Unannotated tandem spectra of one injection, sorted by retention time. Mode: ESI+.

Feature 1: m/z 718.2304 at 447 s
718.2318  100, 578.4991  4, 477.3051  4, 713.4972  4, 565.3561  4, 464.3085  4
468.2997  4, 656.4477  3, 715.5970  3, 665.4762  3, 393.2620  3, 703.8509  3
714.4564  3, 368.2314  3, 518.3596  3, 335.2149  3, 504.8169  3, 475.3053  3
476.8341  3, 491.3271  3, 714.7576  3, 713.2972  3

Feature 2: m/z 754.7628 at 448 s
754.7640  100, 706.8316  5, 446.2921  4, 685.4390  4, 718.7304  4, 751.1248  4
751.3054  4, 752.6798  4, 753.1774  3, 742.1566  3, 750.7206  3, 533.3454  3
613.3906  3, 555.8657  3, 584.8853  3, 388.2536  3, 417.2648  3, 483.8192  3
599.4064  3, 635.7840  3, 635.1093  3, 745.8535  3

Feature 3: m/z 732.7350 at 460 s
732.7355  100, 667.4874  14, 678.4602  3, 447.2824  3, 668.4893  3, 731.1498  3
729.2337  3, 717.2815  3, 709.4417  2, 325.0558  2, 475.8275  2, 716.4625  2
219.1415  2, 703.7081  2, 715.4624  2, 493.3116  2, 729.8059  2, 432.2643  2
564.8501  2, 729.4759  2, 730.2468  2, 272.8504  2

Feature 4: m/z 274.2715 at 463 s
274.2727  100, 256.2755  15, 254.2507  8, 257.2779  4, 272.2475  3

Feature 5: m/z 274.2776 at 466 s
274.2765  100, 256.2666  22

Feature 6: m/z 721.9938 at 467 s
721.9923  100, 685.4590  6, 417.2802  5, 718.2640  4, 677.4421  3, 526.3231  3
504.3281  3, 563.3921  3, 707.9922  3, 685.2140  3, 490.9543  3, 319.2157  3
453.2808  3, 670.4434  3, 510.3334  3, 438.3041  3, 719.5504  3, 474.3071  2
719.0552  2, 583.3930  2, 605.4307  2, 549.3657  2

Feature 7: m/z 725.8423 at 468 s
722.2419  100, 725.8430  83, 722.4949  49, 721.9937  28, 721.7454  26, 722.7516  14
685.4398  13, 721.4935  13, 724.2940  12, 710.7377  11, 591.5027  10, 686.4503  7
723.8217  7, 711.4825  6, 525.3293  5, 447.2996  5, 710.4815  5, 722.9981  5
593.3692  5, 685.2362  4, 724.1411  4, 713.0831  4

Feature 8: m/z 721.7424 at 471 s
721.7413  100, 719.2728  5, 685.4487  4, 445.2959  4, 708.0696  4, 505.3387  4
679.5822  3, 533.8643  3, 689.3030  3, 488.3376  3, 608.4402  3, 695.2897  3
710.2891  3, 686.4495  3, 665.4548  2, 203.2351  2, 583.3932  2, 619.0544  2
714.3585  2, 446.2782  2, 620.9587  2, 395.7824  2

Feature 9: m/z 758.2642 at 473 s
758.2657  100, 756.5021  13, 591.5004  6, 754.5018  4, 753.9257  4, 754.7290  4
755.8798  3, 592.4918  3, 756.3414  3, 753.7148  3, 754.2982  3, 755.2582  3
577.3740  3, 755.4974  2, 671.9461  2, 468.3394  2, 433.2882  2, 533.3522  2
677.9566  2, 451.2884  2, 755.0600  2, 490.3192  2

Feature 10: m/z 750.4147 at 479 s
709.3882  100, 710.3879  47, 711.3865  46, 712.3846  17, 747.5067  13, 747.2582  12
747.7563  9, 693.3546  7, 747.0079  6, 748.0090  5, 681.5129  3, 695.3622  3
748.2551  2, 694.3470  2

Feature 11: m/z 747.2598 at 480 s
709.3867  100, 747.2577  50, 745.5212  32, 744.8557  29, 745.1816  29, 710.3849  18
681.5129  17, 711.3851  10, 744.7015  9, 682.5154  4, 475.3078  2, 712.3768  2

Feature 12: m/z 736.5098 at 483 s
736.5046  100, 733.5089  12, 724.4857  7, 733.9058  6, 489.3334  5, 733.7107  4
733.3008  4, 723.4930  3, 505.3396  3, 692.4612  3, 677.4532  3, 445.2855  3
519.3417  3, 732.7433  3, 734.9892  3, 584.7868  3, 377.8983  3, 503.3195  3
726.0797  3, 299.1880  2, 665.4274  2, 563.3783  2

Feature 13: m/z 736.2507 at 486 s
736.2498  100, 733.9084  6, 733.5029  5, 732.7413  4, 242.2814  3, 453.2729  3
709.4804  3, 549.3456  2, 511.8458  2, 366.0078  2, 224.1532  2, 526.3376  2
511.3325  2, 719.6860  2, 663.7772  2, 672.0232  2, 181.7804  2, 722.2355  2
416.2619  2, 724.0283  2, 732.4981  2, 629.0993  2

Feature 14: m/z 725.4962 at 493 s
725.4975  100, 685.4351  12, 722.4833  4, 721.9842  3, 659.5158  3, 686.4457  3
482.3219  2, 595.4048  2, 723.0643  2, 723.5081  2, 497.8274  2, 532.9971  2
561.3513  2, 569.3975  2, 607.3890  2, 587.3763  2, 651.4573  2, 652.7067  2
710.4786  2, 720.9968  2, 722.1572  2, 547.3652  2

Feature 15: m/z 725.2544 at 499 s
725.2459  100, 722.0986  22, 685.4424  20, 460.3083  10, 710.6666  10, 686.4606  9
722.5252  8, 657.7623  8, 722.8323  8, 711.2953  8, 634.0660  8, 412.2610  7
723.5209  6, 453.3255  5, 504.3547  5

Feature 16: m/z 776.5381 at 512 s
776.5327  100, 774.3250  11, 774.5248  10, 774.1240  9, 774.7309  8, 773.9173  4
774.9305  3, 773.5119  3, 665.4592  2, 765.3226  2, 767.5136  2, 740.0157  2
765.1175  2, 772.7213  2, 761.5148  2, 773.3633  2, 467.3093  1, 765.9169  1
635.9112  1, 710.4699  1, 723.4742  1, 395.7449  1

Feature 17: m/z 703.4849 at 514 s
703.4790  100, 700.7648  15, 701.4603  15, 701.6799  12, 591.3987  12, 699.4518  11
505.3348  9, 431.2812  8, 562.3703  7, 699.9905  6

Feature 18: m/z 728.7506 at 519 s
728.7437  100, 685.4335  22, 727.0881  14, 686.4359  12, 713.4719  8, 725.7386  5
366.2305  5, 692.7167  4, 591.3788  4, 722.5198  4, 725.2691  4, 715.7858  4
675.0665  3, 692.2135  3, 718.7558  3, 690.5880  3, 726.8859  3, 644.8928  3
693.1193  3, 459.2944  3, 474.6641  3, 663.4427  3

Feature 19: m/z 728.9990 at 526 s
727.4882  100, 728.9956  97, 661.5386  61, 727.2911  55, 727.0938  20, 685.4305  18
662.5463  15, 686.4542  12, 725.5132  10, 725.0962  9, 713.0874  9, 725.8397  7
663.5488  6, 666.6660  6, 478.3104  5, 725.3750  5, 532.0380  5, 411.2588  5
469.9561  5, 726.3548  5, 689.0121  4, 724.7359  4

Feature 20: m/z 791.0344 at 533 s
791.0383  100, 787.5344  2, 777.1251  2, 787.2935  2, 786.3354  2, 786.0132  2
788.1373  2, 788.3323  2, 776.9355  1, 482.3042  1, 754.2789  1, 786.5208  1
787.0055  1, 569.3636  1, 751.5190  1, 540.3571  1, 460.3205  1, 776.5161  1
789.3644  1, 607.4010  1, 665.4462  1, 641.9197  1

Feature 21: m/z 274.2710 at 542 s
274.2735  100, 256.2641  20, 257.2697  9, 254.2448  5

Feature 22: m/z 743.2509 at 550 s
743.2454  100, 739.5001  15, 417.2591  7, 727.6805  6, 562.3668  6, 739.0788  6
402.2684  6, 741.2025  5, 322.9554  5, 727.9018  5, 740.9894  5, 663.4354  5
739.7001  5, 453.8014  4, 460.2965  4, 716.0773  4, 732.6624  4, 396.2322  4
676.1358  4, 721.9979  4, 250.1601  4, 659.4196  4

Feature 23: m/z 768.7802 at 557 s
768.7758  100, 765.7100  14, 765.5208  10, 765.9144  7, 766.1190  7, 766.5145  4
701.5666  4, 756.2983  3, 707.4755  3, 756.7148  3, 765.3131  3, 620.4232  2
549.3525  2, 745.2870  2, 766.3158  2, 665.4388  2, 754.5268  2, 702.5803  2
756.9223  2, 620.8945  2, 754.1136  2, 745.5052  2

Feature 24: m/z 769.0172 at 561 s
769.0169  100, 765.9067  21, 765.7244  14, 766.1125  13, 765.5053  10, 766.3105  9
766.5106  4, 765.0980  4, 757.3123  4, 755.3337  3, 701.5624  3, 766.7071  3
732.4977  3, 756.7262  2, 754.2939  2, 765.3099  2, 395.2459  2, 491.3154  2
757.7708  2, 767.1064  2, 767.2857  2, 737.2900  2

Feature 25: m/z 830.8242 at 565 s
830.8226  100, 827.1609  5, 794.5421  5, 826.5621  4, 827.5803  3, 826.9816  3
826.7787  3, 794.0465  3, 816.0548  3, 827.7822  3, 816.3148  3, 795.0417  2
794.2872  2, 827.3329  2, 475.3217  2, 826.0946  2, 665.4366  2, 816.5577  2
828.6891  2, 723.4993  2, 563.3808  2, 621.4243  2

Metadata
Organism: Streptomyces sp. QL37
MS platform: microTOF LC
Preparation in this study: Culture extracts diluted 1:10 and analysed by microTOF LC-MS; media controls diluted 1:10 or 1:100.
Sample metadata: medium: minimal medium (MM); genotype: overexpression of lugOII under ermE promoter
Project: Streptomyces species QL37 standards
Tags: standards, pure compounds
